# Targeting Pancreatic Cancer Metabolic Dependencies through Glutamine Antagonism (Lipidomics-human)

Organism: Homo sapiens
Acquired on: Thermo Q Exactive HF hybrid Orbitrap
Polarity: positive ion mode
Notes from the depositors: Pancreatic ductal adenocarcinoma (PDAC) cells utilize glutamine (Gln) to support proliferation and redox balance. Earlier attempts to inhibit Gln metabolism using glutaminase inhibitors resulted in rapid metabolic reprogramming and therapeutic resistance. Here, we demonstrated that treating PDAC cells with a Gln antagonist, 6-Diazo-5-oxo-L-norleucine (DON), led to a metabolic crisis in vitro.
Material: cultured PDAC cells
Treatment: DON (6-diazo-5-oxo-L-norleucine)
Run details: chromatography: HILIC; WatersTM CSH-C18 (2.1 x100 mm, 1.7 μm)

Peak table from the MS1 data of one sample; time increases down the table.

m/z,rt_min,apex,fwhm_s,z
133.0610,11.67,8.6e4,13,-
166.0629,11.67,6.5e4,21,-
177.0332,11.67,6.3e4,25,-
264.0546,11.67,6.1e4,24,-
121.4403,11.67,5.8e4,17,-
121.4846,11.67,5.7e4,28,-
121.4806,11.67,5.3e4,24,-
93.4688,11.67,5.0e4,19,-
413.0274,11.67,4.8e4,31,-
134.0728,11.67,4.2e4,10,-
121.5052,11.67,3.5e4,30,-
165.9826,11.67,2.6e4,23,-
156.1115,11.69,1.8e5,13,-
166.0267,11.69,1.4e5,19,-
184.6213,11.69,1.1e5,7,-
381.1024,11.69,1.1e5,10,-
369.0726,11.69,8.4e4,14,-
70.0295,11.69,8.1e4,19,-
568.1842,11.69,7.8e4,22,-
71.0733,11.69,6.9e4,15,-
121.5032,11.69,6.3e4,37,-
98.0242,11.69,5.9e4,13,-
121.4037,11.69,5.7e4,24,-
77.7474,11.69,5.6e4,22,-
121.4805,11.69,5.5e4,17,-
601.6418,11.69,4.9e4,15,-
262.1272,11.69,4.7e4,25,-
104.0901,11.69,4.1e4,9,-
86.9562,11.69,3.7e4,20,-
121.4568,11.69,3.3e4,36,-
77.7527,11.72,2.2e5,11,-
121.4713,11.72,1.8e5,6,-
77.7641,11.72,1.7e5,6,-
77.7186,11.72,1.5e5,12,-
195.1228,11.72,1.3e5,89,-
121.4505,11.72,1.3e5,6,-
100.0762,11.72,1.2e5,16,-
102.0918,11.72,1.1e5,42,-
69.0343,11.72,8.0e4,13,-
77.7586,11.72,7.7e4,6,-
